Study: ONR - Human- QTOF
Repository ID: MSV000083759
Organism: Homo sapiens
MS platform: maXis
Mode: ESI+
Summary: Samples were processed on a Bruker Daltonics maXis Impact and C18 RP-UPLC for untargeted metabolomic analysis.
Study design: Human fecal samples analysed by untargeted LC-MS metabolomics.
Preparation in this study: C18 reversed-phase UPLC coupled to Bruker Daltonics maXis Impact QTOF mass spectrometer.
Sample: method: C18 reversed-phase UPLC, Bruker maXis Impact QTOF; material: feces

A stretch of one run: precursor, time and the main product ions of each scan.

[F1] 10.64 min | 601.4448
(317.1730, 94)
(318.1776, 17)
(411.3623, 100)
(412.3665, 30)
(413.3709, 4)
(599.4301, 5)
(599.4608, 4)
(601.4434, 25)

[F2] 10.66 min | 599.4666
(317.1719, 15)
(411.3626, 100)
(412.3655, 33)
(413.3698, 5)

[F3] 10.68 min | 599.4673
(317.1722, 17)
(411.3625, 100)
(412.3660, 34)
(413.3687, 5)

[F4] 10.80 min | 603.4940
(107.0877, 7)
(125.0940, 8)
(159.1190, 9)
(317.1727, 80)
(318.1723, 22)
(319.1891, 55)
(319.2241, 36)
(320.2287, 11)
(321.2433, 28)
(322.2475, 7)
(323.2549, 9)
(345.2021, 13)
(411.3633, 7)
(412.3665, 12)
(545.4313, 7)
(600.4476, 8)
(601.4733, 71)
(603.4921, 100)

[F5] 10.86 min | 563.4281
(123.0424, 2)
(209.0782, 2)
(235.1339, 2)
(237.1109, 2)
(253.1462, 2)
(267.1563, 2)
(279.1483, 2)
(282.2818, 8)
(283.1161, 2)
(283.2807, 2)
(309.3276, 2)
(310.3126, 7)
(337.1664, 2)
(544.5108, 3)
(560.4056, 7)
(560.5243, 3)
(561.4045, 18)
(563.4294, 100)

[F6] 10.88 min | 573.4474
(164.9225, 10)
(261.1464, 65)
(262.1488, 8)
(275.1622, 5)
(329.1574, 3)
(386.3789, 3)
(411.3622, 100)
(412.3672, 25)
(413.3660, 4)
(571.4233, 5)
(573.4484, 36)

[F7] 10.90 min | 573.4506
(81.0733, 4)
(131.0891, 4)
(142.9373, 6)
(157.1016, 4)
(164.9199, 13)
(182.0913, 5)
(187.9245, 6)
(197.0777, 6)
(261.1476, 100)
(262.1528, 20)
(275.1628, 8)
(291.1590, 5)
(393.3434, 4)
(411.3629, 80)
(412.3689, 18)
(413.3701, 5)
(571.4189, 11)
(573.4446, 55)

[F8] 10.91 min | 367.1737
(123.0402, 4)
(123.1175, 5)
(173.1050, 5)
(174.1157, 4)
(185.1066, 4)
(186.1206, 5)
(187.1242, 100)
(188.1284, 8)
(199.1260, 6)
(213.1397, 10)
(354.3032, 18)
(365.1562, 6)
(365.2025, 9)
(367.1766, 5)

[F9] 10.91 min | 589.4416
(121.1051, 4)
(123.0840, 4)
(137.0568, 4)
(142.9375, 13)
(195.1015, 7)
(237.1125, 4)
(275.1244, 7)
(305.1725, 25)
(306.1770, 7)
(331.1916, 7)
(471.3450, 5)
(558.0187, 19)
(586.0524, 9)
(586.4455, 6)
(587.2533, 4)
(587.4260, 18)
(587.5486, 11)
(589.4436, 100)

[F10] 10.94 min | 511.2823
(137.0576, 9)
(142.9383, 100)
(195.1006, 6)
(201.0886, 23)
(209.0797, 10)
(237.1078, 7)
(242.2515, 6)
(252.2680, 10)
(257.2672, 5)
(270.2806, 11)
(302.3071, 5)
(318.8008, 5)
(480.4279, 8)
(494.4982, 25)
(495.4977, 11)
(508.3372, 7)
(508.4514, 5)
(509.2513, 9)

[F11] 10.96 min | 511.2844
(109.1028, 7)
(123.0420, 8)
(142.9383, 100)
(177.0966, 7)
(181.0858, 8)
(201.0853, 12)
(219.0951, 6)
(237.1113, 7)
(242.2477, 13)
(254.2452, 9)
(256.2616, 10)
(270.2798, 18)
(284.2953, 6)
(476.4808, 7)
(494.4906, 14)
(495.4973, 10)
(508.4442, 9)
(509.2613, 21)

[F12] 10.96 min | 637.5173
(109.1043, 8)
(123.0411, 7)
(147.1163, 8)
(161.1308, 5)
(215.1789, 5)
(217.1961, 5)
(243.2114, 5)
(261.1824, 7)
(337.2707, 5)
(339.2800, 5)
(355.2632, 21)
(356.2620, 12)
(357.2791, 100)
(358.2823, 20)
(411.3624, 39)
(412.3686, 11)
(634.4653, 15)
(635.4854, 8)

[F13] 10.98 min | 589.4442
(115.9638, 1)
(123.0424, 2)
(142.9371, 5)
(203.1792, 2)
(249.1124, 2)
(275.1232, 2)
(277.1407, 1)
(303.1903, 2)
(333.2035, 4)
(334.2052, 2)
(347.2197, 2)
(412.3817, 2)
(413.3739, 2)
(558.0186, 3)
(586.5054, 2)
(587.4302, 7)
(587.5452, 3)
(589.4441, 100)

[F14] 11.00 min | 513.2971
(95.0856, 4)
(97.1036, 4)
(142.9388, 100)
(160.9450, 5)
(181.0871, 5)
(201.0867, 7)
(209.0800, 7)
(211.0939, 5)
(252.2700, 4)
(253.1425, 6)
(259.1730, 8)
(267.1292, 5)
(270.2802, 9)
(295.1536, 5)
(325.1635, 4)
(494.4919, 17)
(495.4948, 7)
(511.2707, 4)

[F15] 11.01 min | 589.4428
(123.0486, 2)
(142.9373, 3)
(181.0822, 3)
(217.1030, 3)
(275.1284, 3)
(277.1418, 2)
(279.1622, 2)
(333.2055, 2)
(347.2191, 2)
(558.0173, 6)
(586.0472, 2)
(586.4866, 2)
(587.3080, 3)
(587.3810, 2)
(587.4270, 5)
(587.4642, 5)
(587.5539, 5)
(589.4437, 100)

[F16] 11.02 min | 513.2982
(123.1158, 10)
(142.9386, 100)
(179.0666, 7)
(179.1044, 7)
(181.0820, 7)
(197.0782, 6)
(223.0936, 6)
(237.1080, 9)
(242.2480, 6)
(256.2665, 16)
(270.2798, 11)
(279.1221, 5)
(284.2965, 6)
(494.4931, 18)
(511.3813, 5)
(511.4325, 7)

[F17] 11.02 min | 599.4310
(142.9398, 8)
(179.1053, 4)
(299.2576, 5)
(311.1446, 4)
(315.1570, 72)
(316.1588, 18)
(317.1707, 9)
(317.2068, 5)
(319.2243, 6)
(321.2405, 100)
(322.2410, 7)
(347.2204, 29)
(348.2232, 5)
(445.3656, 4)
(558.0146, 4)
(597.3146, 6)
(597.4049, 5)
(599.4283, 61)

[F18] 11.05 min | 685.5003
(142.9402, 5)
(327.2278, 6)
(343.2232, 6)
(345.2357, 7)
(399.2124, 5)
(401.2313, 100)
(402.2359, 22)
(403.2410, 6)
(411.3601, 6)
(414.2974, 7)
(431.2757, 7)
(625.4735, 8)
(627.4891, 22)
(628.5040, 5)
(683.4295, 8)
(683.4860, 16)
(683.5544, 7)
(685.5019, 74)

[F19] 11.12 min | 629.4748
(315.1570, 4)
(317.1730, 100)
(318.1757, 22)
(345.2375, 16)
(347.2217, 6)
(627.4928, 14)
(629.4741, 38)

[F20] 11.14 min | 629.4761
(317.1724, 100)
(318.1775, 13)
(319.1788, 3)
(345.2384, 8)
(347.2207, 10)
(627.4961, 15)
(629.4767, 28)

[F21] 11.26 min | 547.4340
(263.1620, 100)
(264.1655, 18)
(545.4026, 5)
(547.4324, 30)

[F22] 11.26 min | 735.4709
(80.9478, 9)
(82.9471, 6)
(237.1079, 6)
(345.2368, 11)
(419.2509, 13)
(677.5103, 20)
(678.5148, 8)
(679.5289, 9)
(681.5498, 4)
(699.4938, 100)
(700.4991, 53)
(701.5030, 19)
(702.5088, 5)
(703.5334, 11)
(704.5302, 4)
(732.5424, 8)
(733.5508, 14)
(735.4742, 7)

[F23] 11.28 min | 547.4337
(217.1194, 3)
(263.1619, 100)
(264.1654, 17)
(547.4337, 29)

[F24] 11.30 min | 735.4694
(80.9477, 16)
(82.9471, 6)
(197.0799, 5)
(209.0803, 4)
(345.2439, 6)
(419.2550, 13)
(677.5092, 16)
(678.5184, 6)
(679.5272, 10)
(681.5395, 8)
(699.4908, 100)
(700.4957, 43)
(701.5041, 18)
(702.5138, 12)
(703.5264, 23)
(704.5332, 5)
(732.5443, 9)
(733.5563, 21)

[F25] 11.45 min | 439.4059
(123.0424, 2)
(123.0803, 1)
(181.0838, 1)
(193.0844, 2)
(195.1005, 1)
(209.0832, 2)
(223.0961, 1)
(251.1287, 2)
(295.1542, 2)
(307.1503, 1)
(381.1845, 1)
(436.3932, 11)
(437.2243, 3)
(437.3969, 7)
(439.4046, 100)

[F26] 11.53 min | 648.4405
(80.9490, 2)
(117.9608, 3)
(123.0403, 3)
(137.0585, 2)
(164.9227, 2)
(233.1152, 3)
(307.1927, 5)
(318.1730, 2)
(335.1884, 2)
(346.2509, 2)
(361.2321, 2)
(586.5211, 4)
(587.5231, 4)
(591.4639, 2)
(645.4810, 9)
(646.4682, 8)
(646.5157, 4)
(648.4396, 100)

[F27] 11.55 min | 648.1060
(137.0561, 4)
(195.0981, 2)
(197.0801, 2)
(209.0768, 2)
(307.1853, 5)
(317.1692, 3)
(333.1872, 3)
(361.2359, 4)
(363.2518, 2)
(369.2387, 2)
(586.5182, 6)
(587.5333, 3)
(643.8617, 2)
(645.4724, 10)
(645.5133, 9)
(646.4723, 4)
(646.5169, 3)
(648.1063, 100)

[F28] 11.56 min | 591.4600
(123.0426, 2)
(197.0785, 2)
(209.0792, 3)
(237.1119, 2)
(263.1612, 2)
(277.1819, 2)
(279.1505, 2)
(291.1976, 2)
(293.1419, 2)
(331.2290, 4)
(332.2324, 2)
(349.1766, 2)
(545.4133, 2)
(588.4698, 2)
(588.5491, 4)
(589.3604, 4)
(589.4351, 13)
(591.4587, 100)

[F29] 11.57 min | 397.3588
(123.0413, 5)
(174.1168, 3)
(181.0835, 3)
(187.1239, 49)
(188.1285, 5)
(193.0821, 4)
(197.0798, 4)
(199.1209, 3)
(200.1300, 3)
(205.0876, 3)
(209.0803, 4)
(223.0977, 3)
(237.1119, 3)
(337.1581, 6)
(382.3376, 6)
(395.1674, 6)
(397.3588, 100)

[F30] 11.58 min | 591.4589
(123.0421, 5)
(142.9385, 7)
(177.0944, 3)
(181.0815, 4)
(237.1099, 3)
(253.1018, 3)
(255.1167, 6)
(267.1255, 3)
(291.1931, 6)
(309.1621, 4)
(379.1779, 3)
(435.2394, 3)
(588.4095, 3)
(588.4582, 4)
(588.5502, 11)
(589.3370, 4)
(589.4371, 21)
(591.4595, 100)

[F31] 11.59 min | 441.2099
(123.0410, 6)
(137.0589, 3)
(179.0714, 3)
(181.0836, 9)
(197.0780, 5)
(209.0790, 4)
(223.1010, 3)
(237.1099, 7)
(253.1084, 3)
(255.1189, 5)
(295.1489, 5)
(439.2287, 7)
(439.4055, 100)

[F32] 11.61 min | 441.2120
(121.0610, 4)
(123.0407, 16)
(137.0602, 10)
(179.0669, 5)
(179.1016, 5)
(181.0833, 5)
(183.0627, 5)
(205.0813, 5)
(209.0788, 7)
(235.1316, 5)
(237.1102, 4)
(249.1162, 5)
(251.1239, 8)
(253.1076, 6)
(307.1537, 5)
(438.4027, 6)
(439.2271, 5)
(439.4045, 100)

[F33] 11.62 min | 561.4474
(123.0415, 11)
(197.0801, 14)
(209.0793, 8)
(209.1155, 11)
(237.1158, 13)
(249.1445, 25)
(252.2709, 11)
(263.1627, 100)
(264.1644, 10)
(264.2691, 73)
(265.2690, 12)
(282.2772, 12)
(558.4310, 8)
(558.5037, 9)
(559.3194, 13)
(559.4266, 34)
(559.5174, 43)
(561.4490, 52)

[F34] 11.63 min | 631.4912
(123.0419, 3)
(237.1115, 3)
(319.1879, 7)
(321.2435, 4)
(345.2046, 7)
(347.2202, 100)
(348.2235, 22)
(349.2246, 4)
(411.3642, 4)
(412.3683, 4)
(628.5002, 8)
(629.5098, 33)
(631.4877, 40)

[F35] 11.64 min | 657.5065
(123.0401, 6)
(137.0592, 4)
(193.0835, 5)
(237.1110, 5)
(315.1619, 8)
(317.1745, 100)
(318.1761, 22)
(345.2061, 6)
(347.2216, 5)
(373.2331, 9)
(586.5201, 6)
(587.5205, 5)
(599.4344, 5)
(654.5238, 8)
(655.4453, 7)
(655.4904, 13)
(655.5641, 8)
(657.5068, 60)

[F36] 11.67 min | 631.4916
(193.0835, 4)
(197.0794, 4)
(209.0787, 4)
(319.1868, 9)
(321.2404, 9)
(323.2553, 6)
(345.2081, 4)
(347.2190, 100)
(348.2229, 23)
(628.5002, 6)
(629.5085, 51)
(631.4924, 39)

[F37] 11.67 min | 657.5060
(315.1621, 4)
(317.1719, 100)
(318.1767, 19)
(347.2233, 12)
(361.2380, 4)
(373.2292, 5)
(374.2327, 4)
(586.5167, 4)
(588.5288, 4)
(654.5196, 8)
(655.4863, 7)
(657.5083, 36)

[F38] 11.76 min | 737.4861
(80.9486, 18)
(82.9454, 6)
(291.1588, 4)
(401.2296, 7)
(419.2511, 7)
(653.5110, 4)
(675.4990, 5)
(677.4980, 7)
(679.5330, 24)
(680.5312, 17)
(701.5087, 100)
(702.5118, 49)
(703.5145, 12)
(734.5067, 3)
(734.5566, 4)
(735.4457, 5)
(735.5311, 9)
(737.4877, 12)

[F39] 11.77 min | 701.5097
(123.0401, 4)
(255.1154, 2)
(279.1561, 2)
(311.1457, 2)
(327.2290, 5)
(387.1945, 2)
(391.2531, 2)
(401.1732, 2)
(401.2372, 4)
(419.2546, 28)
(420.2581, 9)
(445.2909, 2)
(698.4940, 3)
(698.5369, 2)
(699.3348, 2)
(699.5306, 4)
(699.6238, 2)
(701.5093, 100)

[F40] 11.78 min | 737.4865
(80.9487, 14)
(82.9444, 6)
(137.0609, 4)
(197.0777, 4)
(419.2534, 14)
(420.2594, 4)
(675.4931, 3)
(676.5093, 5)
(679.5291, 24)
(680.5323, 11)
(681.5389, 5)
(701.5098, 100)
(702.5106, 68)
(703.5217, 14)
(734.5538, 6)
(735.4944, 4)
(735.5565, 5)
(737.4916, 7)

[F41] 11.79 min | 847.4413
(679.5286, 100)
(680.5319, 49)
(681.5275, 13)
(701.5065, 6)

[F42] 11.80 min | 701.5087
(137.0553, 2)
(181.0847, 2)
(197.0800, 1)
(221.1108, 1)
(223.0665, 2)
(327.2256, 7)
(361.2012, 2)
(389.2352, 1)
(401.2367, 2)
(419.2544, 42)
(420.2588, 9)
(661.5165, 2)
(698.5095, 2)
(698.5559, 2)
(698.6628, 1)
(699.3578, 2)
(699.5191, 7)
(701.5097, 100)

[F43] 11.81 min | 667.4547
(209.0740, 2)
(223.0944, 3)
(311.2924, 5)
(438.2894, 2)
(607.4664, 2)
(648.4390, 2)
(664.4527, 2)
(664.5440, 2)
(665.3163, 2)
(665.4554, 5)
(665.5660, 5)
(665.9456, 2)
(667.4552, 100)

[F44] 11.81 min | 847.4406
(679.5250, 100)
(680.5284, 39)
(681.5326, 12)

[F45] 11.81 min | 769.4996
(195.0971, 6)
(307.1194, 5)
(419.2506, 6)
(420.2684, 4)
(421.2297, 4)
(485.2846, 5)
(488.3092, 5)
(701.5097, 100)
(702.5148, 43)
(703.5213, 11)
(735.4668, 6)
(736.4488, 4)
(766.5966, 9)
(767.5378, 12)
(767.9141, 7)
(769.4901, 7)

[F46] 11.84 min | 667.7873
(123.0404, 4)
(164.9225, 2)
(179.0696, 2)
(191.0647, 2)
(209.0811, 2)
(311.2918, 3)
(325.2137, 7)
(327.2284, 4)
(329.1510, 2)
(359.2206, 2)
(585.4788, 2)
(607.4669, 13)
(609.4730, 2)
(664.4832, 2)
(665.3436, 2)
(665.5164, 2)
(665.5628, 2)
(667.7862, 100)

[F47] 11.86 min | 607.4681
(123.0436, 5)
(179.0696, 6)
(197.0798, 4)
(237.1133, 5)
(262.2530, 7)
(279.1510, 4)
(283.2726, 4)
(319.1884, 4)
(325.2115, 100)
(326.2135, 16)
(327.2278, 96)
(328.2315, 12)
(604.4116, 5)
(604.4940, 6)
(605.3745, 7)
(605.4197, 21)
(605.4740, 39)
(607.4680, 77)

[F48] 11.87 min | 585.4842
(123.0426, 8)
(181.0866, 10)
(195.1005, 8)
(197.0770, 6)
(209.0810, 7)
(267.1146, 6)
(303.2295, 10)
(304.2357, 9)
(325.1516, 6)
(328.2306, 8)
(329.1524, 6)
(582.3041, 6)
(582.4877, 7)
(583.2919, 7)
(583.3344, 9)
(583.3837, 7)
(583.4573, 6)
(585.4822, 100)

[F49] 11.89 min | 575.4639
(181.0824, 3)
(263.1621, 100)
(264.1653, 15)
(575.4634, 30)

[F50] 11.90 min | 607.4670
(181.0861, 4)
(197.0784, 6)
(209.0773, 4)
(249.1157, 3)
(251.1238, 5)
(262.2534, 4)
(292.1957, 7)
(325.2125, 100)
(326.2145, 16)
(327.2270, 88)
(328.2338, 22)
(541.4097, 3)
(604.4398, 5)
(604.5087, 4)
(605.3220, 3)
(605.4717, 24)
(607.4646, 69)

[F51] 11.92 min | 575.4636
(123.0413, 3)
(263.1622, 100)
(264.1658, 20)
(575.4619, 24)

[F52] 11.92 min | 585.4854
(99.0426, 4)
(123.0420, 7)
(137.0566, 4)
(181.0829, 6)
(221.1159, 5)
(255.1199, 6)
(267.1212, 9)
(303.2315, 10)
(323.1491, 4)
(582.3640, 5)
(583.2940, 5)
(583.4501, 5)
(585.4835, 100)

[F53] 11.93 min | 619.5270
(289.9465, 2)
(321.2410, 34)
(322.2440, 7)
(323.2560, 31)
(324.2596, 9)
(333.2065, 3)
(393.9728, 3)
(415.9690, 3)
(455.9881, 3)
(475.9925, 3)
(477.9916, 10)
(540.0059, 16)
(558.0182, 5)
(616.5818, 4)
(617.5114, 64)
(619.5263, 100)

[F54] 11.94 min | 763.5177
(101.0709, 100)
(107.9662, 9)
(137.0603, 5)
(209.0794, 8)
(419.2570, 7)
(607.3969, 4)
(607.4659, 8)
(679.5234, 12)
(701.5152, 18)
(702.5164, 19)
(703.5139, 4)
(760.4771, 4)
(760.5781, 8)
(761.4612, 10)
(761.5842, 11)

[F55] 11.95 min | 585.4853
(123.0427, 17)
(137.0591, 10)
(163.0714, 6)
(207.0945, 6)
(209.0728, 7)
(223.0952, 9)
(237.1131, 7)
(255.1323, 6)
(265.1021, 6)
(267.1180, 6)
(269.1404, 6)
(303.2320, 8)
(313.1313, 6)
(582.4072, 6)
(583.3199, 8)
(583.4109, 9)
(583.5127, 6)
(585.4825, 100)

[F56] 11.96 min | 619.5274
(321.2405, 22)
(322.2430, 5)
(323.2561, 29)
(324.2562, 7)
(331.9557, 3)
(333.2045, 6)
(393.9732, 6)
(413.9793, 5)
(415.9719, 4)
(455.9852, 4)
(475.9948, 8)
(477.9921, 8)
(540.0057, 24)
(558.0168, 8)
(616.5837, 9)
(617.5105, 41)
(617.5817, 3)
(619.5269, 100)

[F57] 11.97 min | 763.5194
(101.0710, 100)
(102.0736, 8)
(419.2511, 13)
(607.4653, 7)
(681.5419, 9)
(701.5120, 5)
(760.5768, 6)
(761.5128, 9)
(761.5820, 9)

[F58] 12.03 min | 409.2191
(132.9851, 14)
(163.0727, 13)
(177.0858, 12)
(179.0683, 11)
(179.1046, 12)
(181.0842, 20)
(187.1235, 100)
(199.1194, 12)
(209.0784, 24)
(213.1364, 15)
(223.0946, 14)
(237.1151, 14)
(251.1343, 12)
(277.1441, 15)
(291.1543, 14)
(349.1958, 21)
(407.1975, 30)
(407.2451, 15)

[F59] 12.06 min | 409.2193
(107.9666, 12)
(179.0708, 19)
(183.0583, 19)
(187.1237, 100)
(193.0848, 17)
(197.0758, 12)
(209.0797, 19)
(213.1387, 14)
(219.1022, 20)
(221.0809, 13)
(221.1152, 20)
(223.0914, 33)
(237.0746, 15)
(237.1093, 22)
(349.1629, 17)
(351.1787, 30)
(407.2072, 30)
(407.2412, 22)

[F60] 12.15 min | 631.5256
(181.0830, 2)
(319.1883, 3)
(321.2405, 53)
(322.2436, 12)
(323.2541, 3)
(345.2059, 4)
(347.2194, 61)
(348.2217, 11)
(349.2269, 2)
(629.5087, 7)
(631.5273, 100)

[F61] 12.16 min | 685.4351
(123.0432, 3)
(193.0878, 2)
(195.0967, 3)
(209.0756, 3)
(211.0959, 2)
(223.0952, 3)
(235.1294, 2)
(347.1821, 3)
(361.2373, 3)
(431.2841, 4)
(431.3459, 2)
(615.4878, 4)
(616.4885, 2)
(683.3259, 3)
(683.4342, 4)
(683.5031, 4)
(685.4351, 100)

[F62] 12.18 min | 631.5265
(321.2403, 63)
(322.2431, 11)
(323.2534, 4)
(347.2196, 16)
(348.2245, 3)
(629.5109, 2)
(631.5264, 100)

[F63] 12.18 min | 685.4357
(123.0409, 4)
(137.0552, 4)
(237.1122, 3)
(255.1205, 4)
(267.1211, 5)
(317.1702, 4)
(403.2492, 4)
(429.2655, 3)
(431.2807, 9)
(432.2759, 3)
(437.2173, 3)
(615.4949, 10)
(616.4970, 3)
(682.5174, 4)
(683.3287, 5)
(683.4429, 6)
(683.5191, 4)
(685.4351, 100)

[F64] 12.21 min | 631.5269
(321.2410, 62)
(322.2459, 12)
(323.2562, 28)
(324.2596, 5)
(333.2735, 3)
(347.2195, 13)
(348.2224, 2)
(629.5032, 2)
(631.5272, 100)

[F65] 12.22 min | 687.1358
(123.0433, 3)
(317.1712, 2)
(403.2430, 3)
(429.2579, 2)
(431.2750, 5)
(685.4369, 55)
(687.1346, 100)

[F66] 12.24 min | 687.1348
(193.0842, 2)
(197.0798, 3)
(255.1216, 2)
(385.1987, 3)
(403.2529, 2)
(633.5493, 4)
(685.4346, 60)
(687.1351, 100)

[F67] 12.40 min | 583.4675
(123.0421, 6)
(158.9656, 6)
(163.0737, 5)
(181.0812, 5)
(197.0799, 4)
(237.1104, 5)
(295.1496, 5)
(313.1667, 4)
(327.2270, 12)
(328.2338, 4)
(351.1769, 4)
(386.3749, 5)
(580.5018, 5)
(581.2781, 5)
(581.3552, 10)
(581.4678, 5)
(581.5010, 5)
(583.4667, 100)

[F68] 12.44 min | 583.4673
(90.9789, 5)
(163.0739, 5)
(181.0844, 6)
(195.1048, 8)
(209.0822, 5)
(237.1115, 8)
(251.1286, 9)
(301.2124, 31)
(302.2148, 11)
(304.2614, 5)
(327.2272, 53)
(328.2296, 12)
(558.0212, 6)
(580.6600, 7)
(581.2823, 18)
(581.3596, 9)
(581.4957, 10)
(583.4685, 100)

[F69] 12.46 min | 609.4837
(327.2274, 100)
(328.2304, 23)
(609.4834, 48)

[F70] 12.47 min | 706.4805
(123.0442, 4)
(151.0386, 3)
(166.0959, 3)
(191.1049, 3)
(269.1381, 3)
(301.2108, 3)
(327.2255, 3)
(397.1782, 3)
(399.1994, 3)
(437.1880, 3)
(583.4678, 5)
(609.4843, 3)
(703.4775, 3)
(703.5542, 7)
(704.5630, 6)
(706.4846, 100)

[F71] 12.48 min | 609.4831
(327.2274, 100)
(328.2311, 20)
(609.4835, 40)

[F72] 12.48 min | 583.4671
(123.0410, 4)
(195.1000, 3)
(197.0776, 6)
(235.1309, 3)
(301.2119, 57)
(302.2141, 13)
(305.2450, 5)
(327.2270, 100)
(328.2331, 18)
(581.2788, 4)
(581.3644, 4)
(583.4673, 64)

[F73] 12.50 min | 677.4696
(327.2283, 100)
(328.2337, 16)
(609.4832, 96)
(610.4853, 39)
(611.4842, 12)
(612.4974, 3)
(674.4972, 3)
(675.5177, 14)
(677.4736, 5)

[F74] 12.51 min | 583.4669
(123.0410, 4)
(193.0875, 3)
(237.1086, 4)
(267.1226, 3)
(301.2120, 62)
(302.2144, 12)
(305.2471, 6)
(327.2272, 100)
(328.2309, 18)
(581.2756, 7)
(581.3661, 5)
(583.4675, 57)
